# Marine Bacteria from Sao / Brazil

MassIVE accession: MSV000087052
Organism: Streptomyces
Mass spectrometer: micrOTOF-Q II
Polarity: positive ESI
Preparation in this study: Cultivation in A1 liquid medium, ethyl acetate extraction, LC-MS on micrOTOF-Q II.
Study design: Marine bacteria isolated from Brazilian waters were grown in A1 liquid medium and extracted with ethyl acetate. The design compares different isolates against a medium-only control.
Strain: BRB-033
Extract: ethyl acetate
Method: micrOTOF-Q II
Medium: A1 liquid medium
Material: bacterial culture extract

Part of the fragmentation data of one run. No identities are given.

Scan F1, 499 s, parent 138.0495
92.046 49
93.052 17
119.920 3
120.045 100
121.042 31

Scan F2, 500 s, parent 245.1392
91.051 3
97.040 4
98.054 23
103.052 61
104.055 8
105.067 6
112.028 6
115.054 3
117.060 3
118.064 2
120.079 100
121.082 10
125.067 4
130.063 3
131.052 3
137.071 4
153.068 3
154.074 19
155.076 2

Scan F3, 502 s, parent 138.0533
88.016 2
92.049 31
93.043 5
110.065 6
120.041 100
121.046 17

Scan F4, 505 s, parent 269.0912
103.049 39
104.056 16
105.054 19
107.066 16
111.968 10
112.077 16
116.101 17
120.035 17
121.061 26
124.103 18
130.068 12
130.169 19
132.053 20
135.056 18
146.066 15
150.081 10
154.064 11
164.086 16
187.044 8
252.124 15
267.204 8
269.095 100

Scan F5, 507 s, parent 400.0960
93.046 55
104.059 42
109.070 45
110.026 41
131.049 40
148.093 40
169.088 38
269.184 47
275.109 40
319.130 42
321.115 100
328.201 42
335.107 57
359.160 38
367.170 42
374.216 41
380.090 52
383.158 45
384.101 38
385.121 38
398.161 73
398.233 70

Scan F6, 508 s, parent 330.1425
107.047 20
109.033 14
117.057 7
118.064 8
120.060 8
122.059 7
124.073 13
125.070 40
126.052 27
132.045 10
150.069 6
195.078 7
284.128 7
285.121 7
288.132 100
289.133 25
295.101 6
310.100 6
312.117 74
313.131 15
314.119 11
328.154 20

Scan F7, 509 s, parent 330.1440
98.054 9
105.032 8
109.029 19
115.061 8
123.044 8
124.072 11
125.071 78
126.056 44
130.062 9
168.062 12
182.091 9
272.089 8
284.118 13
288.133 87
289.137 13
294.089 12
301.091 10
311.112 14
312.118 100
313.110 14
314.126 15
328.155 27

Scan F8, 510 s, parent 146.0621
91.705 11
113.028 100
113.176 17
114.020 53
129.050 52

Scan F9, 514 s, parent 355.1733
132.039 12
218.802 9
256.129 14
260.098 13
261.130 12
267.114 10
268.110 9
278.115 19
279.130 14
280.144 10
290.057 12
296.126 14
298.143 95
315.166 91
316.152 10
320.102 12
325.107 9
333.094 9
337.148 100
338.152 31
339.147 19
355.168 41

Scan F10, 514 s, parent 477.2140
91.048 15
268.110 17
276.115 26
282.069 18
284.105 24
287.132 16
293.112 17
299.133 15
303.127 15
329.107 24
330.084 15
332.175 18
341.137 21
398.137 27
400.166 19
431.055 21
431.164 20
459.195 53
460.193 27
461.164 15
475.153 37
477.218 100

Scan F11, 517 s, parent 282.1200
91.046 30
97.062 22
105.049 27
106.072 25
109.058 38
110.092 24
115.047 33
120.015 29
121.047 33
126.049 27
126.126 24
130.057 100
132.055 25
136.039 28
137.060 29
140.014 22
253.141 35
254.153 33
262.053 29
263.162 31
264.030 25
264.198 24

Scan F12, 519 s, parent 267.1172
92.042 26
102.036 6
104.043 12
105.034 32
106.049 10
112.066 4
118.064 18
120.043 100
121.036 14
122.075 5
124.033 5
129.052 7
130.077 7
132.042 15
138.041 5
140.049 9
146.056 21
148.042 29
159.097 5
176.029 23
258.124 5
265.093 30

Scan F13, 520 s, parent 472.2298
249.129 4
277.151 4
278.076 4
281.061 4
291.180 4
293.161 4
296.045 4
298.062 6
312.132 4
330.132 5
335.174 11
335.265 4
336.174 4
337.204 4
361.134 4
384.119 5
430.184 7
452.144 4
456.253 5
457.184 7
470.229 6
472.224 100

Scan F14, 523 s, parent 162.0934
104.046 20
105.066 100
117.081 13
134.056 11

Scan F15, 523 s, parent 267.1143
89.036 8
92.053 8
103.054 13
104.048 14
105.034 23
115.047 7
117.051 14
118.061 12
120.042 100
121.031 15
122.049 9
130.045 12
132.049 9
140.055 8
143.048 7
146.040 7
147.052 10
148.047 10
153.102 9
194.040 22
265.095 71
267.117 17

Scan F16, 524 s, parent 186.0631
97.006 8
99.022 11
112.021 16
113.026 11
114.017 3
126.035 100
127.037 7
128.032 4

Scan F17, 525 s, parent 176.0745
89.034 6
91.054 3
92.057 3
100.071 2
101.037 2
102.041 20
103.052 76
104.057 11
109.046 2
111.997 2
113.961 2
117.054 13
118.068 52
119.060 6
129.072 2
130.063 100
131.065 7
146.068 2
158.056 5

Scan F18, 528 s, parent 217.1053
91.049 6
100.035 11
102.045 3
103.052 40
104.056 5
117.054 7
118.064 64
119.068 6
120.042 3
128.048 4
130.065 100
131.067 11
140.048 2
156.066 2
157.077 8
158.063 6
175.085 3

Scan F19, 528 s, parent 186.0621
97.006 9
99.023 18
112.019 23
113.031 15
126.036 100
127.040 9
128.032 4

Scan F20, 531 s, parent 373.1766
105.063 10
107.053 9
117.068 17
121.068 6
129.069 5
130.066 6
255.100 13
267.099 5
272.129 24
293.127 4
312.121 5
314.136 95
315.139 38
324.132 6
331.172 57
332.166 21
354.178 4
355.140 5
357.135 7
357.280 5
371.126 12
373.172 100

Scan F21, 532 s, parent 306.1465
95.063 12
97.069 16
106.060 11
107.042 11
109.065 13
112.120 10
115.055 12
119.044 15
120.039 19
130.051 12
261.078 12
262.201 10
269.151 10
271.110 12
272.079 10
273.121 13
280.115 11
287.102 13
289.095 17
289.168 11
290.203 12
306.149 100

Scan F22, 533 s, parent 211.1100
102.049 16
103.049 29
107.080 10
113.038 10
114.037 6
114.086 11
115.054 100
116.049 19
117.058 10
118.036 6
128.057 15
129.049 9
130.070 10
132.060 7
140.041 10
144.050 7
154.069 59
155.070 32
181.075 25
182.088 13
183.085 6
186.082 6

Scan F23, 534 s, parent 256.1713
91.048 3
101.050 4
107.048 5
108.076 3
109.016 3
114.986 4
115.050 6
116.058 3
120.044 4
121.057 8
123.056 3
129.077 7
134.067 3
140.059 3
152.074 3
155.054 3
159.111 4
167.069 4
185.029 4
189.220 3
198.133 4
256.171 100

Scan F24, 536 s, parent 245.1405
91.050 4
98.056 29
99.059 2
103.052 42
104.057 4
105.067 3
112.025 3
120.080 100
121.082 10
125.069 3
137.070 4
153.067 4
154.074 10

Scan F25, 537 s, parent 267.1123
85.965 30
91.022 9
103.045 53
104.061 18
107.072 31
108.046 23
111.106 27
115.057 23
117.058 42
123.045 32
136.016 27
137.042 19
140.058 29
145.063 23
146.058 25
160.071 38
173.085 23
206.046 5
252.048 18
265.090 100
265.201 28

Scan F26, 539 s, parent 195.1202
91.059 19
93.052 37
94.062 66
97.066 14
101.031 12
103.049 37
104.049 20
105.060 21
106.055 25
107.064 82
108.078 49
109.072 25
116.103 13
117.060 17
118.066 40
120.065 31
121.072 100
125.065 12
134.107 21
135.093 73
149.109 35
168.083 17

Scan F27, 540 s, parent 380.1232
98.098 30
112.070 48
120.081 54
126.057 30
151.082 27
154.060 31
254.082 29
285.089 29
299.079 38
299.189 29
303.138 36
317.127 28
332.150 34
335.126 38
336.139 81
346.140 76
347.126 48
361.146 100
362.106 63
363.080 71
364.158 32
378.151 97

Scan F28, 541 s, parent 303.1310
103.045 64
107.046 62
115.057 56
119.043 47
123.058 35
124.085 28
127.031 33
128.063 38
132.041 29
137.094 29
160.987 29
258.137 27
259.160 30
264.112 27
269.069 44
269.231 33
270.088 35
283.077 33
284.133 39
286.106 78
301.120 74
303.130 100

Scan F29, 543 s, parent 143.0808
111.969 19
112.044 24
112.137 6
113.030 100
115.034 29
126.030 15

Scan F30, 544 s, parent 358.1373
106.063 32
110.065 36
112.075 100
119.072 34
121.092 31
139.077 35
140.069 45
270.099 34
280.116 33
282.117 35
298.155 88
299.144 70
300.122 33
313.110 46
315.166 78
325.187 76
339.129 51
340.133 49
340.180 34
341.100 31
342.128 39
356.125 40

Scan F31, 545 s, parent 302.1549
96.086 8
101.023 10
104.051 19
105.063 7
107.081 8
114.041 8
115.052 22
117.050 11
130.067 13
132.040 10
158.055 17
179.050 9
190.056 10
257.140 11
265.147 8
274.169 12
276.102 8
276.865 10
284.135 100
285.118 11
286.171 10
300.107 16

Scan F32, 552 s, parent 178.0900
90.033 24
91.052 47
94.060 29
102.045 33
103.050 100
105.061 65
106.065 38
107.066 51
108.043 90
115.044 18
116.049 31
116.968 17
117.054 75
121.064 72
122.061 19
130.056 37
133.053 17
134.054 53
134.154 17
136.013 31

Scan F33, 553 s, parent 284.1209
102.048 8
103.048 8
107.084 10
109.089 9
111.038 11
112.071 9
113.965 12
120.057 19
121.074 9
122.077 15
129.063 11
136.049 9
140.049 17
153.100 8
154.061 21
199.100 11
256.205 8
265.133 13
266.129 100
267.111 90
268.117 33
274.089 9

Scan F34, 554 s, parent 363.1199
96.047 15
105.067 18
110.056 33
111.041 14
120.050 18
146.025 13
260.099 12
267.073 13
268.058 20
270.096 14
285.088 100
286.086 35
300.095 14
301.120 16
303.109 18
317.103 13
318.103 33
327.104 34
328.107 13
346.121 24
347.102 13
361.166 19

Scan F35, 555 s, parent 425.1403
114.072 82
257.075 47
260.080 49
262.082 47
272.088 83
275.115 47
278.080 47
280.066 76
286.098 50
291.117 61
309.120 49
313.147 49
332.139 54
346.102 100
347.102 62
357.098 47
393.126 51
406.130 71
407.148 53
409.072 54
423.188 55
423.298 55

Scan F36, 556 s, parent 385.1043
105.068 64
107.080 65
115.050 64
146.085 73
263.087 57
272.099 93
292.087 75
295.109 60
297.077 60
308.971 77
310.093 57
311.108 63
312.207 61
320.138 60
323.092 80
326.084 91
331.171 68
349.145 61
357.152 75
358.147 60
369.100 61
383.167 100

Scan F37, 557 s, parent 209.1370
93.064 35
94.064 50
97.076 21
98.056 57
106.062 72
107.070 77
108.077 19
110.068 24
114.048 27
114.121 19
115.060 63
120.065 24
121.069 55
122.088 35
124.032 23
130.120 32
135.094 100
139.085 19
149.099 21
161.108 22
168.063 20
191.132 23

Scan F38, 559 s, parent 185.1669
90.038 50
99.020 68
105.062 21
107.078 48
112.936 23
115.056 68
126.035 100

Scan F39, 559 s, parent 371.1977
122.059 66
144.078 35
261.086 38
268.052 42
270.116 93
279.079 43
284.071 50
285.110 45
295.112 41
298.138 36
306.105 40
312.152 47
313.124 45
314.150 66
315.175 80
324.144 57
329.175 70
333.102 44
351.097 55
353.138 92
355.122 40
369.195 100

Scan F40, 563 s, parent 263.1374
89.032 27
93.046 28
102.034 34
107.072 100
108.046 34
109.074 35
110.059 36
111.053 38
112.073 44
113.029 27
114.093 27
117.048 42
126.053 27
128.065 28
130.063 43
134.046 41
148.036 45
161.074 32
168.062 41
180.070 50
246.146 41
261.123 56

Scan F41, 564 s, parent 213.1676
95.047 5
96.072 10
97.053 5
98.091 14
100.071 63
101.026 7
101.077 9
106.079 5
107.041 6
108.075 9
109.074 11
113.034 16
114.091 100
115.053 19
115.091 12
123.109 6
140.141 93
141.142 21
151.101 5
161.123 5
168.134 16
185.180 5

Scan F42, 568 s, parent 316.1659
94.059 9
96.074 13
98.053 13
107.041 21
109.078 10
115.052 20
128.055 13
130.057 22
131.081 14
132.041 11
146.055 13
169.124 10
270.149 26
271.080 12
271.158 21
279.094 10
280.106 12
288.174 14
294.004 10
298.156 100
299.155 32
314.093 17

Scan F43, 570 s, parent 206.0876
63.074 15
91.051 98
94.029 13
95.008 19
103.050 100
105.041 15
106.053 23
109.081 15
115.051 27
116.041 13
117.068 62
118.064 61
120.051 25
121.068 18
124.042 13
127.054 16
131.059 15
146.066 87
147.069 20
148.076 22
162.074 12
166.089 20

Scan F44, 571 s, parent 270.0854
93.071 25
101.061 35
106.073 31
107.043 23
110.031 28
111.049 27
121.026 23
121.074 18
124.028 23
130.150 56
131.050 27
132.084 36
137.046 25
140.048 100
141.052 27
158.114 19
166.057 25
167.067 27
185.077 25
252.090 22
255.105 28
268.096 39

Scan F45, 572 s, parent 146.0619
52.912 12
106.057 51
113.030 100
114.008 54
115.023 45

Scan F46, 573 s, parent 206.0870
91.055 42
92.041 11
93.054 12
94.027 10
96.039 15
103.046 12
104.051 15
106.034 10
110.023 14
115.058 41
117.058 84
118.061 61
119.080 16
119.966 12
120.063 11
121.077 24
128.043 12
130.136 14
137.100 10
146.061 100
147.058 17
148.075 14

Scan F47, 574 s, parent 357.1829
91.047 5
105.068 3
107.048 18
117.068 9
119.046 6
120.057 13
121.062 7
122.065 2
129.066 2
195.084 2
239.107 2
256.125 12
281.119 2
295.076 2
298.144 96
299.141 20
315.168 100
316.174 16
339.175 4
340.143 2
355.281 3
357.179 98

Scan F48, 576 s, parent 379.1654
103.060 5
109.052 5
115.044 9
117.069 15
262.133 5
272.116 5
274.147 5
284.115 5
287.094 6
300.109 8
307.174 5
318.128 5
320.193 5
325.187 5
331.153 6
359.125 8
361.156 6
362.152 26
363.128 7
376.162 6
377.196 18
379.167 100

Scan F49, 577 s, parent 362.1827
91.050 9
103.050 11
115.052 31
116.052 7
117.068 100
118.071 22
121.062 6
145.063 7
260.119 6
275.153 9
276.144 8
277.140 6
289.154 16
301.133 11
302.134 9
303.142 30
304.138 10
317.166 60
318.168 12
331.139 7
333.186 7
345.157 6

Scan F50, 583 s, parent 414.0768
117.072 78
121.055 42
261.111 31
285.111 43
288.125 41
291.117 40
298.124 72
302.083 34
305.148 59
355.122 43
364.132 34
368.160 37
371.132 39
377.245 32
379.119 55
380.128 41
395.157 49
397.120 48
398.114 48
399.163 55
412.167 100
412.306 38

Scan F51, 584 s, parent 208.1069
91.052 32
92.045 19
94.065 27
103.053 58
104.053 25
106.060 12
108.071 20
115.050 17
117.057 29
118.063 38
120.039 100
121.070 44
126.061 21
130.068 80
131.073 69
133.071 13
137.037 18
138.100 12
144.085 37
145.079 16
146.088 27
163.128 15

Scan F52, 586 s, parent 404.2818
96.076 100
102.035 25
109.057 38
119.072 32
261.065 27
270.077 33
272.111 36
273.114 33
276.106 30
295.084 26
296.117 57
297.141 25
302.118 30
307.153 23
311.154 25
321.141 29
322.178 26
324.714 24
342.097 31
375.173 25
385.143 29
402.211 45

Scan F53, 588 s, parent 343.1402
95.012 8
102.050 7
105.034 13
107.045 7
115.051 9
120.035 9
121.030 47
126.133 9
141.066 9
149.036 16
193.068 9
255.098 10
265.098 13
281.104 100
282.107 38
283.114 9
297.136 12
307.193 11
309.085 9
326.200 8
327.116 8
341.154 15

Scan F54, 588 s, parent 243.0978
91.051 6
100.075 2
102.042 7
103.052 100
104.052 16
105.066 4
112.075 5
116.049 23
117.058 7
118.063 15
119.064 3
129.046 4
130.061 12
145.072 4
172.085 3

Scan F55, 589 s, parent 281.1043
91.051 32
104.054 37
105.060 41
107.039 46
108.076 45
115.056 36
121.034 56
128.057 66
132.074 57
133.033 34
135.070 66
136.072 32
148.062 96
153.022 45
246.114 50
248.100 32
252.087 32
259.032 33
262.113 71
263.130 100
264.084 77
265.111 40

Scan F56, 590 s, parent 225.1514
91.049 100
103.051 34
105.067 43
106.068 14
107.052 14
109.066 12
115.051 42
117.063 32
118.063 88
119.070 12
121.068 16
122.079 17
123.087 17
125.061 9
130.075 18
137.100 8
141.043 9
146.058 26
153.132 8
154.063 28
181.074 15
182.076 14

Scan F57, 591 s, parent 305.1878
91.047 20
95.083 21
103.053 33
105.072 100
106.068 24
112.109 24
115.051 19
117.062 21
118.058 31
120.078 70
121.070 22
128.932 15
131.068 53
146.085 19
159.083 17
193.060 17
271.162 16
286.061 21
287.019 16
287.141 18
288.132 16
289.146 21

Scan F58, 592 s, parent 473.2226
254.147 36
261.097 31
269.119 32
281.180 27
292.127 27
301.123 42
302.065 27
306.086 28
309.127 38
330.125 27
335.171 72
336.185 28
389.078 34
395.136 27
396.058 29
415.350 38
439.171 42
455.170 41
456.133 32
458.149 49
471.210 61
473.223 100

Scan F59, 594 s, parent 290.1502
91.050 37
94.065 9
99.089 100
101.029 10
103.056 12
104.047 10
106.064 24
108.074 8
109.091 8
110.066 15
117.057 24
118.062 19
120.045 66
127.089 77
129.067 8
130.061 27
132.049 23
146.062 13
158.061 11
197.094 13
271.144 12
290.147 26

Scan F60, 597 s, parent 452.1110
105.090 55
133.964 33
254.100 39
269.117 31
278.087 46
281.093 43
284.069 34
296.045 31
322.117 30
325.075 43
331.055 34
339.156 35
349.064 60
364.113 100
374.164 32
376.084 51
402.077 55
409.190 33
416.120 30
421.079 43
435.227 49
450.170 94

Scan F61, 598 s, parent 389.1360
95.019 34
103.047 29
121.035 32
122.062 61
136.080 33
149.024 76
256.067 30
269.089 32
288.094 51
301.147 59
306.154 30
311.116 31
312.141 41
327.145 32
328.099 47
341.124 52
342.137 45
370.173 76
371.140 62
372.127 65
374.125 43
387.147 100

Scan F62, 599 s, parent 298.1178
91.049 91
98.063 39
103.051 100
105.047 43
106.067 63
110.017 37
115.069 54
116.041 39
117.077 47
121.067 49
125.111 39
132.055 45
146.053 39
147.039 39
168.062 43
269.164 46
270.130 49
271.092 48
280.112 50
281.128 53
282.124 48
296.154 79

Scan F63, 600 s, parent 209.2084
91.052 4
94.021 3
95.080 4
98.054 15
98.113 3
106.050 3
107.061 7
109.090 4
111.047 4
114.087 8
115.053 28
117.056 4
127.122 100
128.047 3
128.122 5
140.045 3
150.034 3
151.052 3
153.065 3
163.128 3
181.076 4
191.137 6
